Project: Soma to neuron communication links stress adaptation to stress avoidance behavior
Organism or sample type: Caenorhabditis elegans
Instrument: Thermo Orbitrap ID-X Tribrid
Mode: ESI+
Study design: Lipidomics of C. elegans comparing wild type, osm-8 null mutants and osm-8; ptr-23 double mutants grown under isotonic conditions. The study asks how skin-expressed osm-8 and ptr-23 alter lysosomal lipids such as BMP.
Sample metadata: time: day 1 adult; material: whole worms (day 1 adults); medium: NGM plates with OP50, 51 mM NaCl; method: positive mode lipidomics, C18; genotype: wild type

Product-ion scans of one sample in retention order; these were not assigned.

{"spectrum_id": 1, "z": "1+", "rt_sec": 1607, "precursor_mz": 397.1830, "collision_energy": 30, "data": {"64.6938": 826,"67.3965": 923,"79.3324": 845,"163.8794": 839,"165.0925": 818,"267.1236": 1000}}

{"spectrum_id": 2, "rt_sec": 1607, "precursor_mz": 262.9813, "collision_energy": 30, "data": {"67.6132": 207,"104.9919": 1000,"131.6220": 199,"133.6952": 279}}

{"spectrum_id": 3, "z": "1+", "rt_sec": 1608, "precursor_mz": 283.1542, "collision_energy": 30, "data": {"104.9923": 1000,"123.0802": 559,"232.1588": 486,"232.9294": 461}}

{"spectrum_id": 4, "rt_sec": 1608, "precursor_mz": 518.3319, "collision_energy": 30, "data": {"78.3057": 944,"88.1124": 1000,"113.8211": 937,"117.4453": 905,"171.2254": 941}}

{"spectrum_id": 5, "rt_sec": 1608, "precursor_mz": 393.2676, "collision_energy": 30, "data": {"50.0008": 555,"59.0603": 1000,"91.8708": 510,"221.8102": 557}}

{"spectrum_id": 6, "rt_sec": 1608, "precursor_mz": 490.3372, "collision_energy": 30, "data": {"59.0603": 1000,"64.9860": 475,"88.1122": 843,"161.1461": 704}}

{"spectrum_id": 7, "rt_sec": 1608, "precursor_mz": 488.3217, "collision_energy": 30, "data": {"53.6449": 496,"66.7335": 596,"85.4546": 576,"88.1117": 1000,"147.4144": 509,"476.9867": 580}}

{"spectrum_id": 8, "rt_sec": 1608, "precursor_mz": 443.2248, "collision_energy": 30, "data": {"59.0604": 1000,"254.5747": 770}}

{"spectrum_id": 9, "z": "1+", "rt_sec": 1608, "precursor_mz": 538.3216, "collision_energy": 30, "data": {"66.9425": 864,"69.0185": 855,"78.9272": 935,"93.0869": 1000,"108.0839": 941,"144.1027": 917,"167.2183": 876,"226.1815": 871,"232.9131": 877,"279.2131": 860,"389.7615": 857,"439.4390": 870,"478.0197": 931,"501.8597": 876}}

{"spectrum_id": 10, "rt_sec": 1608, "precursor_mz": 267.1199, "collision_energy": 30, "data": {"62.7488": 344,"81.4461": 343,"116.2930": 319,"118.2225": 387,"123.0804": 466,"267.1205": 1000}}

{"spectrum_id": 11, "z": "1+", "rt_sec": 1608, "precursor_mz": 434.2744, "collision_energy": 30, "data": {"59.0603": 915,"74.0964": 844,"83.6599": 643,"88.1119": 1000,"144.4644": 603,"284.4401": 590}}

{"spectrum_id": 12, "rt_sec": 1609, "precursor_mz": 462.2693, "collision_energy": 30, "data": {"59.0601": 709,"88.1122": 911,"97.0645": 1000,"99.0435": 402,"158.9885": 420,"385.6991": 405,"430.9563": 398}}

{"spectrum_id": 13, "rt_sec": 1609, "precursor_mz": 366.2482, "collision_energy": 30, "data": {"73.1550": 944,"85.1668": 923,"88.7545": 880,"88.9830": 1000,"269.0774": 875}}

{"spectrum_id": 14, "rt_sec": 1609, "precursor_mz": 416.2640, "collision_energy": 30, "data": {"66.9513": 641,"69.9380": 768,"81.1163": 686,"88.1116": 1000}}

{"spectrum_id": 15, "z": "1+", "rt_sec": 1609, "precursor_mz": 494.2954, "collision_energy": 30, "data": {"59.0602": 1000,"97.0261": 745,"249.8923": 651,"364.1093": 622}}

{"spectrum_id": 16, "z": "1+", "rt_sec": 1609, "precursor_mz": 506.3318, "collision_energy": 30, "data": {"88.1122": 1000,"91.8725": 445,"97.0644": 458,"99.0450": 420,"318.1500": 478}}

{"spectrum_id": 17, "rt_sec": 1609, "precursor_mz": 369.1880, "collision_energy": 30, "data": {"56.4139": 828,"215.4577": 1000,"229.9917": 797,"319.9323": 895}}

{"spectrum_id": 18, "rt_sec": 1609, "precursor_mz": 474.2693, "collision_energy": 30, "data": {"53.4961": 544,"55.9513": 539,"60.4934": 524,"66.2295": 614,"86.4380": 534,"88.1118": 1000,"109.9198": 542}}

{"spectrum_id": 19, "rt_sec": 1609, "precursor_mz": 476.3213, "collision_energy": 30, "data": {"59.0602": 747,"88.1121": 1000,"100.5806": 522,"260.6106": 630,"405.9402": 644}}

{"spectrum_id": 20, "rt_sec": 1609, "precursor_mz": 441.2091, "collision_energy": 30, "data": {"90.0376": 857,"107.1244": 782,"123.0415": 1000,"260.0235": 851,"324.1375": 836}}

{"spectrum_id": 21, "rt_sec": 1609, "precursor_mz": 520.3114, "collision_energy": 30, "data": {"60.2490": 688,"84.4323": 734,"88.1119": 1000,"101.9580": 804}}

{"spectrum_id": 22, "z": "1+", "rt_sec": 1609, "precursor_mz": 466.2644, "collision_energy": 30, "data": {"50.5276": 499,"55.9740": 536,"97.0644": 1000,"101.0596": 691}}

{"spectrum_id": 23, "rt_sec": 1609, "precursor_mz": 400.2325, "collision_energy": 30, "data": {"53.3092": 771,"74.6319": 673,"74.6375": 603,"75.2609": 562,"80.7738": 604,"83.4756": 574,"88.1118": 1000,"88.4409": 569,"117.5510": 603,"123.7650": 643,"136.1423": 610,"171.4427": 491}}

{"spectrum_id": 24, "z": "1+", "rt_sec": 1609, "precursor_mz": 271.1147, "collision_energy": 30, "data": {"53.4976": 842,"54.4489": 1000,"65.7925": 917,"72.7603": 922,"99.1277": 866,"262.3529": 900}}

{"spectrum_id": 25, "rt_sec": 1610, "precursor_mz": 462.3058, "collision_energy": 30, "data": {"59.0603": 567,"88.1121": 1000,"99.0438": 509,"160.0885": 627,"279.3096": 489}}

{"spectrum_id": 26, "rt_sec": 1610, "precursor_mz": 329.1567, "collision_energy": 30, "data": {"75.8766": 631,"104.9923": 686,"126.9268": 679,"145.0946": 661,"197.0783": 820,"309.7502": 639,"329.1566": 1000}}

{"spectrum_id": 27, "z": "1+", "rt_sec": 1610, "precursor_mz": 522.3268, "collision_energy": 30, "data": {"97.0645": 978,"123.9321": 1000,"270.9672": 832,"340.1171": 957,"507.3941": 813}}

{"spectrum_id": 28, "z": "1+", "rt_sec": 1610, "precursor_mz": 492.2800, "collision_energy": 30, "data": {"58.2340": 531,"59.0601": 686,"63.7479": 704,"66.3548": 548,"75.7756": 752,"88.1119": 1000,"90.4989": 653,"136.4214": 663,"158.7232": 636}}

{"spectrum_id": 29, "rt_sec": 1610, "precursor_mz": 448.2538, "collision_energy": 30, "data": {"76.5257": 361,"88.1121": 1000,"89.5386": 340,"97.0651": 449,"99.0440": 541,"107.6859": 298}}

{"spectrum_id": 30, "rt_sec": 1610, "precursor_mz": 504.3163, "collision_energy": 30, "data": {"57.6343": 446,"58.2220": 501,"59.0603": 828,"69.9864": 528,"88.1120": 1000,"136.2761": 458}}
